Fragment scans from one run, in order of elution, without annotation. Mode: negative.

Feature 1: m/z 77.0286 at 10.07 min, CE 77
strong (>30%): 77.0285
medium (5-30%): 60.0086

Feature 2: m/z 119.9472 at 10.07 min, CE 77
strong (>30%): 61.9885
medium (5-30%): 58.9332 72.1879 93.2502

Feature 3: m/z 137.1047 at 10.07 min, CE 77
strong (>30%): 137.1045
medium (5-30%): 61.8994 61.9556 63.0828

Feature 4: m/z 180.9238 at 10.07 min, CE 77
strong (>30%): 83.0250
medium (5-30%): 55.3397 58.2853 60.3319 65.6962 67.8319 95.6184 121.4006 132.7315 151.9202

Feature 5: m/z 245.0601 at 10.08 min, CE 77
strong (>30%): 61.9884 160.0826
medium (5-30%): 54.9016 98.0626 113.0885 123.0269 135.1198 143.0566 169.0596 184.1802

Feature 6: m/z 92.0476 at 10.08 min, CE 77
strong (>30%): 92.0477
medium (5-30%): 41.5592 41.7433 47.6288 65.0147 73.4654

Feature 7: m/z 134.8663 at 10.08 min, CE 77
strong (>30%): 134.8656
weak (<5%): 42.9261 69.9409

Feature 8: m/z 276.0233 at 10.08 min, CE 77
strong (>30%): 168.9936 171.0094 185.0233 229.0134

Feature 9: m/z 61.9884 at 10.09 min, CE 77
strong (>30%): 61.9885
medium (5-30%): 45.9935

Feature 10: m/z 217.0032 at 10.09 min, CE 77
strong (>30%): 59.0140
medium (5-30%): 57.5357 59.1005 80.6467 127.7999 144.5469 145.7433 174.9931 209.0499

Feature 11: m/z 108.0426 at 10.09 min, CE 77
strong (>30%): 77.0287 108.0427
weak (<5%): 50.2843 59.7466

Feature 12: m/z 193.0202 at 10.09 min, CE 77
strong (>30%): 61.9885
medium (5-30%): 108.0428
weak (<5%): 53.0731 94.7001 105.7767 177.7439

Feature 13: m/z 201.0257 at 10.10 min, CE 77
strong (>30%): 59.0139
medium (5-30%): 157.0356 201.0264

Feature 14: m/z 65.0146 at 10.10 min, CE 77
strong (>30%): 65.0146
medium (5-30%): 48.3201

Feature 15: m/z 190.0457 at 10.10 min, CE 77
strong (>30%): 77.0285 108.0426
medium (5-30%): 71.4226 104.7669 137.1250

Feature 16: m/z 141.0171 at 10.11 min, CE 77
strong (>30%): 59.0139

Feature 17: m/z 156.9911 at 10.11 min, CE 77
strong (>30%): 59.0139
medium (5-30%): 145.7098
weak (<5%): 83.7659 102.5951

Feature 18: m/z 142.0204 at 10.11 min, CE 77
strong (>30%): 59.0139 60.0173
medium (5-30%): 54.5304 126.2498

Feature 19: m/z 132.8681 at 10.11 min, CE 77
strong (>30%): 132.8681
weak (<5%): 42.5359 47.8895 58.1758 60.4019 86.4845 87.0460

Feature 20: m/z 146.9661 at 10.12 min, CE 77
strong (>30%): 61.9885
weak (<5%): 45.9935

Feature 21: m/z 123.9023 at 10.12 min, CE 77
strong (>30%): 123.9024
medium (5-30%): 94.0297
weak (<5%): 55.0213

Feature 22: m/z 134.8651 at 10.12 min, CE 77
strong (>30%): 134.8656
weak (<5%): 46.1394

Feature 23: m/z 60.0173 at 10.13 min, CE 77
strong (>30%): 60.0173

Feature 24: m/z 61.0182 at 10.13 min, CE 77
strong (>30%): 61.0182
weak (<5%): 55.9846

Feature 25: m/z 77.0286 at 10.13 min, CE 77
strong (>30%): 77.0287
medium (5-30%): 41.0592 50.2018
weak (<5%): 50.8274

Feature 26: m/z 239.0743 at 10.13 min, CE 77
strong (>30%): 108.0427
medium (5-30%): 77.0286
weak (<5%): 154.0624 205.0136

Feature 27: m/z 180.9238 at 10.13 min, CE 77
strong (>30%): 83.0252
medium (5-30%): 41.0147 43.7333 47.3665 67.4170 73.4499 77.1895 78.7971 82.8582 100.8331

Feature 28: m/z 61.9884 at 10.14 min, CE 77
strong (>30%): 61.9885
medium (5-30%): 45.9935

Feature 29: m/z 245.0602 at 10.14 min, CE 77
strong (>30%): 61.9884 160.0825
medium (5-30%): 75.0156 143.0571 183.8661

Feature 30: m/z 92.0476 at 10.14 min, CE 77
strong (>30%): 92.0479
medium (5-30%): 43.5217 58.6413 62.6756 65.0147

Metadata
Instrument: Thermo Orbitrap Exploris 240
Run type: pooled QC
This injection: material: Bacterial cells
Project: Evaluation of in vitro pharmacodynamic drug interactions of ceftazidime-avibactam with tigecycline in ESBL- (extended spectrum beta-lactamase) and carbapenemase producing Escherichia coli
